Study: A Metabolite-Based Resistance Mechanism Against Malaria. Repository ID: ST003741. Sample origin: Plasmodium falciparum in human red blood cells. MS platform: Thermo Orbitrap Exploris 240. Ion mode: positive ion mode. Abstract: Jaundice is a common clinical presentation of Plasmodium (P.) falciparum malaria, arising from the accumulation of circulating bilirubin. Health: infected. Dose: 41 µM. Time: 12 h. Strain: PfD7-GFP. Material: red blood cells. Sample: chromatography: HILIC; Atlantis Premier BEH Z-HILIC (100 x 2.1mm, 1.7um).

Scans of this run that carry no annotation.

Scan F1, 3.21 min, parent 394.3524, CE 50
mz = np.array([73.0189, 134.0972, 205.7739, 375.0259])
I = np.array([89, 91, 86, 100])

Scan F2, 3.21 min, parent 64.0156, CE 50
mz = np.array([41.0913, 59.0829, 61.5235])
I = np.array([100, 88, 88])

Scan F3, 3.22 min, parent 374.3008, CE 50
mz = np.array([50.9348, 71.9233, 101.9330, 311.8758])
I = np.array([85, 100, 87, 91])

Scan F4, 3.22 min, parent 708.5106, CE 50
mz = np.array([168.8212, 327.0774, 383.1376, 495.2611, 551.3307, 607.3946])
I = np.array([33, 74, 55, 100, 58, 58])

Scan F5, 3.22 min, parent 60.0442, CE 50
mz = np.array([42.0337, 43.0178, 60.0443])
I = np.array([1, 33, 100])

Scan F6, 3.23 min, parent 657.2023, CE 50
mz = np.array([103.0557, 107.2296, 343.2540, 436.1585])
I = np.array([90, 92, 95, 100])

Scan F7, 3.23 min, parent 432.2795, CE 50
mz = np.array([58.1518, 64.3507, 89.0600, 106.1940, 127.4812, 160.7007, 200.9608, 206.5802, 251.6038])
I = np.array([57, 58, 100, 60, 63, 66, 59, 68, 57])

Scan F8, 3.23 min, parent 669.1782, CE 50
mz = np.array([113.7726, 115.4822, 359.8163, 388.5552, 498.1419, 616.1846])
I = np.array([50, 44, 47, 48, 52, 100])

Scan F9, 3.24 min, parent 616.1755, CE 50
mz = np.array([467.0945, 468.1020, 481.1103, 482.1182, 483.1259, 496.1345, 497.1418, 498.1496, 557.1626, 616.1757])
I = np.array([2, 4, 2, 7, 12, 3, 40, 61, 64, 100])

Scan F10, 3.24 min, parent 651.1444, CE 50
mz = np.array([468.1049, 481.1140, 482.1179, 483.1249, 497.1414, 498.1465, 541.1343, 542.1370, 556.1566, 557.1613, 592.1362, 615.1678, 616.1745, 651.1454])
I = np.array([12, 15, 26, 43, 42, 42, 21, 29, 19, 48, 14, 100, 14, 24])

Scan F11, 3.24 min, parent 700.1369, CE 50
mz = np.array([73.5524, 79.3036, 94.3212, 94.5150, 457.7315])
I = np.array([84, 100, 81, 84, 81])

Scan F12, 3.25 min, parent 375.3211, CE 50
mz = np.array([55.5360, 69.1964, 94.1992])
I = np.array([88, 86, 100])

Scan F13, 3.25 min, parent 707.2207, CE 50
mz = np.array([194.0282, 217.1959, 462.8527, 617.1849])
I = np.array([69, 74, 76, 100])

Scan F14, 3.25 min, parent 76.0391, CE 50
mz = np.array([44.3034, 53.8901, 59.9221, 76.0393])
I = np.array([30, 27, 27, 100])

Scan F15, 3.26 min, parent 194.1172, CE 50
mz = np.array([47.5964, 49.6762, 58.0649, 60.3942, 84.4595, 102.5255, 119.6807, 135.0442, 194.1182])
I = np.array([21, 22, 24, 21, 21, 24, 21, 100, 36])

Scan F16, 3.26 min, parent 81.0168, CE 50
mz = np.array([41.4280, 50.6390, 56.6572, 63.0066, 65.9937, 81.0169])
I = np.array([8, 8, 7, 8, 13, 100])

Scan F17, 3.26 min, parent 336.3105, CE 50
mz = np.array([51.5809, 54.8257, 63.5848, 69.5719, 70.8071, 94.2493, 138.0426, 222.4478])
I = np.array([84, 87, 100, 82, 86, 99, 88, 82])

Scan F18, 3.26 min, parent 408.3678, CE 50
mz = np.array([80.6293, 122.6281, 148.2316, 149.5275, 177.0035, 371.8137])
I = np.array([82, 94, 82, 93, 100, 98])

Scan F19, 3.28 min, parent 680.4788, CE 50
mz = np.array([87.0013, 355.8451, 358.8107, 407.6639])
I = np.array([100, 94, 87, 89])

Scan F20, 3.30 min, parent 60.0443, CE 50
mz = np.array([43.0178, 44.0494, 45.0573, 60.0443])
I = np.array([35, 2, 1, 100])

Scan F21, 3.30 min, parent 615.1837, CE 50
mz = np.array([233.7303, 402.9924, 481.1312, 482.1326, 495.1443, 496.1487, 497.1569, 498.1518, 504.6535, 556.1709, 557.1624, 615.1833])
I = np.array([5, 5, 9, 14, 12, 38, 61, 16, 5, 66, 17, 100])

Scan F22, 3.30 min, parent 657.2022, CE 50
mz = np.array([82.2411, 120.4104, 159.6465, 285.6506, 347.2601, 381.4462, 424.8934])
I = np.array([77, 77, 88, 85, 90, 78, 100])

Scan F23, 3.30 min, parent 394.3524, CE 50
mz = np.array([75.9885, 89.0598, 207.1610, 237.0934, 246.0924])
I = np.array([100, 89, 93, 96, 97])

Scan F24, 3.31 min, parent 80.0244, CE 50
mz = np.array([80.0251, 80.0496])
I = np.array([100, 78])

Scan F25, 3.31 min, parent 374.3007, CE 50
mz = np.array([55.0538, 55.1290, 62.8351, 80.3008, 114.2047, 116.2136, 251.9203, 296.5770])
I = np.array([82, 77, 80, 100, 81, 91, 85, 99])

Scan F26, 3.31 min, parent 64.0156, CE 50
mz = np.array([53.1345])
I = np.array([100])

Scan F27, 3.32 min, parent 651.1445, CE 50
mz = np.array([481.1158, 482.1205, 483.1270, 497.1411, 498.1480, 541.1296, 542.1411, 556.1549, 557.1629, 592.1300, 600.1448, 615.1664, 616.1771, 651.1434])
I = np.array([15, 36, 53, 46, 42, 29, 27, 12, 48, 13, 9, 100, 17, 33])

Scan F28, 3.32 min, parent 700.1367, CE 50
mz = np.array([319.5983, 373.3768, 499.1513])
I = np.array([58, 56, 100])

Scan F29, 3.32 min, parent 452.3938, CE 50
mz = np.array([89.0595, 262.2483, 393.7515, 393.8232])
I = np.array([93, 77, 100, 78])

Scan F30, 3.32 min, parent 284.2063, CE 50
mz = np.array([65.7936, 80.5413, 250.1433])
I = np.array([92, 100, 92])

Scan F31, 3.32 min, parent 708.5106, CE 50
mz = np.array([123.0738, 307.9316, 327.0777, 383.1416, 439.2026, 495.2691, 551.3240, 607.3921])
I = np.array([47, 45, 97, 62, 60, 100, 86, 100])

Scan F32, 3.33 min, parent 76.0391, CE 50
mz = np.array([46.3230, 60.8925, 68.2177, 72.2576, 76.0395])
I = np.array([39, 38, 34, 33, 100])

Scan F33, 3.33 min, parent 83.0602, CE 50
mz = np.array([42.0337, 83.0603])
I = np.array([100, 20])

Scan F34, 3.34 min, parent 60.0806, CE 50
mz = np.array([42.0337, 43.0177, 44.0493, 45.0572, 60.0806])
I = np.array([3, 100, 6, 4, 53])

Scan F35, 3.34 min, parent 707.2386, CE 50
mz = np.array([84.9226, 102.8491, 372.0493, 398.4675, 449.3258, 617.1861, 630.4814])
I = np.array([88, 84, 100, 93, 80, 94, 85])

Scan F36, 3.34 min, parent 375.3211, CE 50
mz = np.array([53.0098, 54.5935, 63.6914, 66.3977, 66.5256, 82.3591, 99.2222, 108.2415, 190.7938])
I = np.array([82, 87, 92, 91, 99, 89, 90, 100, 95])

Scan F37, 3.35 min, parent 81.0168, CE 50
mz = np.array([63.0065, 65.9936, 67.0982, 73.0163, 81.0169])
I = np.array([8, 20, 8, 8, 100])

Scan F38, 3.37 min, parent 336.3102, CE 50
mz = np.array([100.4457, 142.9080, 158.3532])
I = np.array([95, 88, 100])

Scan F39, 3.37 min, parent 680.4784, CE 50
mz = np.array([119.8552, 151.6736, 190.3098])
I = np.array([86, 100, 95])

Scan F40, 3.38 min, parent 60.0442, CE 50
mz = np.array([42.0338, 43.0178, 44.0494, 45.0573, 60.0443])
I = np.array([1, 37, 2, 2, 100])

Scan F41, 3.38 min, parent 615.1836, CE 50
mz = np.array([420.8195, 481.1249, 482.1331, 483.1375, 495.1410, 496.1506, 497.1565, 498.1518, 517.0128, 556.1708, 557.1656, 615.1821])
I = np.array([6, 9, 15, 7, 9, 54, 69, 14, 6, 69, 17, 100])

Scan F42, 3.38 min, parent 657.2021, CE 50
mz = np.array([244.2494, 334.0366])
I = np.array([100, 98])

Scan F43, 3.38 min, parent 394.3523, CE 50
mz = np.array([83.7896, 94.6085, 134.0965, 144.7339, 323.2568, 394.3500])
I = np.array([52, 55, 100, 57, 86, 72])

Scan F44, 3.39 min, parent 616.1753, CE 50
mz = np.array([467.0946, 468.1022, 481.1100, 482.1182, 483.1259, 496.1341, 497.1416, 498.1494, 557.1624, 616.1754])
I = np.array([2, 4, 2, 7, 12, 3, 39, 62, 61, 100])

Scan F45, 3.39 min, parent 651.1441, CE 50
mz = np.array([468.1075, 481.1124, 482.1197, 483.1279, 497.1409, 498.1476, 541.1343, 542.1450, 556.1525, 557.1660, 592.1360, 615.1671, 616.1769, 651.1456])
I = np.array([13, 14, 22, 42, 46, 36, 16, 27, 18, 41, 13, 100, 18, 32])

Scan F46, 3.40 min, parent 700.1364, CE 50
mz = np.array([83.9178, 105.9829, 664.5441])
I = np.array([90, 100, 99])

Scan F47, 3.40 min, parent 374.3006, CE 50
mz = np.array([64.3496, 71.0829, 81.6504, 89.0862, 193.7053])
I = np.array([88, 93, 85, 98, 100])

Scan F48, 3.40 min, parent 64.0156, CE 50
mz = np.array([43.0533, 60.3239])
I = np.array([90, 100])

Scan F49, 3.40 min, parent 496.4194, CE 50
mz = np.array([89.0598, 101.3696, 111.2897, 181.3775, 189.1823, 208.6994])
I = np.array([100, 89, 84, 91, 85, 93])

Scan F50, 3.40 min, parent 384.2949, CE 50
mz = np.array([50.8148, 59.0492, 121.9069, 213.4720])
I = np.array([61, 100, 57, 63])

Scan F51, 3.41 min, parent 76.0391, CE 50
mz = np.array([49.5797, 67.1306, 76.0393])
I = np.array([30, 31, 100])

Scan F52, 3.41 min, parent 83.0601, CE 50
mz = np.array([42.0338, 83.0603])
I = np.array([100, 13])

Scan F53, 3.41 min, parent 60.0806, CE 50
mz = np.array([42.0337, 43.0178, 44.0494, 45.0572, 60.0807])
I = np.array([4, 100, 5, 4, 50])

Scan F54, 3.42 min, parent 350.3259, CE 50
mz = np.array([59.5798, 66.2446, 95.4226, 112.2227, 130.0483])
I = np.array([82, 81, 100, 77, 70])

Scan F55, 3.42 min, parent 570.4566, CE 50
mz = np.array([90.4933, 102.0540, 464.6495])
I = np.array([85, 98, 100])

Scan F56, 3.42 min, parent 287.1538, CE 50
mz = np.array([97.0048, 118.9989, 177.0669, 180.0813, 244.7819])
I = np.array([28, 25, 87, 100, 28])

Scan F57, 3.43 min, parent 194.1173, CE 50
mz = np.array([58.0652, 63.9888, 135.0443, 194.1173])
I = np.array([41, 25, 100, 83])

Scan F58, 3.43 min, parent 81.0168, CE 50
mz = np.array([47.4619, 64.1338, 65.9934, 81.0170])
I = np.array([9, 10, 23, 100])

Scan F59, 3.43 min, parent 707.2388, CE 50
mz = np.array([108.9917, 308.7723, 333.6958, 460.9221])
I = np.array([90, 83, 96, 100])

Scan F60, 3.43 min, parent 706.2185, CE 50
mz = np.array([82.9754, 123.0932, 497.1415, 498.1474, 522.5887, 557.1655, 616.1772])
I = np.array([33, 34, 61, 85, 39, 100, 100])
